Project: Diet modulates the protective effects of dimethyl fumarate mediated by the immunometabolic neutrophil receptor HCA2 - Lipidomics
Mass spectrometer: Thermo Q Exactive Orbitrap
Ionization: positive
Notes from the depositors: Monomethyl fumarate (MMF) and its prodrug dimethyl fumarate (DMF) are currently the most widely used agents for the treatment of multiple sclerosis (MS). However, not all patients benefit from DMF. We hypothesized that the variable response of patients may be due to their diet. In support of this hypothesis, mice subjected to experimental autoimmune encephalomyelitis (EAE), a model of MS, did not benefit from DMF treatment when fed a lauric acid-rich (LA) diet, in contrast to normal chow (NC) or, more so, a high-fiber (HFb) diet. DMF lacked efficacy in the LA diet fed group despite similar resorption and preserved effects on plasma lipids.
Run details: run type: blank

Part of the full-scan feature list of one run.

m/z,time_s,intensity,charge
534.369,264,3.1e5,1
457.285,264,1.4e5,1
920.687,264,1.4e5,1
510.435,264,1.2e5,1
401.223,264,8.3e4,1
547.365,264,7.7e4,-
479.268,264,6.9e4,1
469.362,264,3.6e4,2
502.343,264,3.6e4,-
864.585,264,3.2e4,-
276.268,264,2.3e4,-
345.160,264,2.2e4,-
874.631,265,1.9e5,1
876.662,265,1.8e5,1
334.307,265,1.5e5,1
552.320,265,1.4e5,1
377.186,265,1.2e5,1
433.249,265,1.2e5,1
635.496,265,9.2e4,1
294.167,265,6.5e4,-
527.268,265,6.3e4,1
493.349,265,6.2e4,1
999.600,265,5.7e4,1
549.369,265,5.7e4,1
548.361,265,4.6e4,-
340.320,265,4.5e4,-
612.269,265,4.4e4,-
321.124,265,4.4e4,-
433.389,265,4.0e4,-
579.281,265,2.9e4,-
419.360,265,2.8e4,-
506.339,265,2.6e4,-
778.615,265,2.5e4,-
488.394,265,2.3e4,-
267.175,267,9.5e4,-
798.585,267,4.7e4,-
809.598,267,4.3e4,-
680.257,267,3.5e4,-
449.383,267,3.0e4,-
710.196,267,2.7e4,-
832.634,268,2.6e5,1
631.396,268,8.3e4,1
626.441,268,7.2e4,1
466.409,268,7.2e4,1
424.414,268,5.2e4,-
647.370,270,2.9e4,-
577.370,270,2.3e4,1
1038.650,270,2.2e4,1
788.610,271,3.2e5,1
1022.658,271,9.4e4,1
405.357,271,5.0e4,-
678.471,271,4.1e4,1
466.350,271,2.9e4,-
529.370,271,2.6e4,-
422.384,271,2.5e4,-
1027.613,273,1.1e5,1
1043.589,273,3.7e4,1
387.248,273,2.3e4,1
509.360,273,2.2e4,1
355.070,274,3.1e4,-
519.139,275,7.3e4,1
525.311,275,5.8e4,1
371.101,275,5.1e4,1
503.329,275,5.1e4,1
553.305,277,7.0e4,1
531.324,277,6.7e4,1
302.248,277,6.6e4,1
262.253,277,3.4e4,-
683.530,277,2.2e4,-
549.311,278,1.6e5,1
471.266,278,3.1e4,-
415.203,278,2.9e4,-
527.329,280,2.0e5,1
483.345,280,5.9e4,1
572.386,280,2.6e4,-
992.659,281,1.5e5,1
1189.682,281,6.6e4,1
429.210,281,4.3e4,-
639.504,281,2.5e4,-
478.389,281,2.4e4,-
987.581,281,2.3e4,1
612.505,282,2.8e5,1
978.668,282,1.9e5,1
455.334,282,1.9e5,1
316.188,282,1.3e5,1
953.576,282,6.8e4,1
1184.727,282,6.5e4,1
551.381,282,6.1e4,1
780.552,282,6.0e4,1
991.663,282,5.3e4,-
423.308,282,5.2e4,-
1023.580,282,5.1e4,1
966.631,282,5.1e4,1
371.240,282,4.8e4,-
809.588,282,3.9e4,-
804.552,282,3.7e4,1
353.341,282,3.6e4,1
1200.723,282,3.5e4,1
832.584,282,2.5e4,-
915.598,282,2.5e4,-
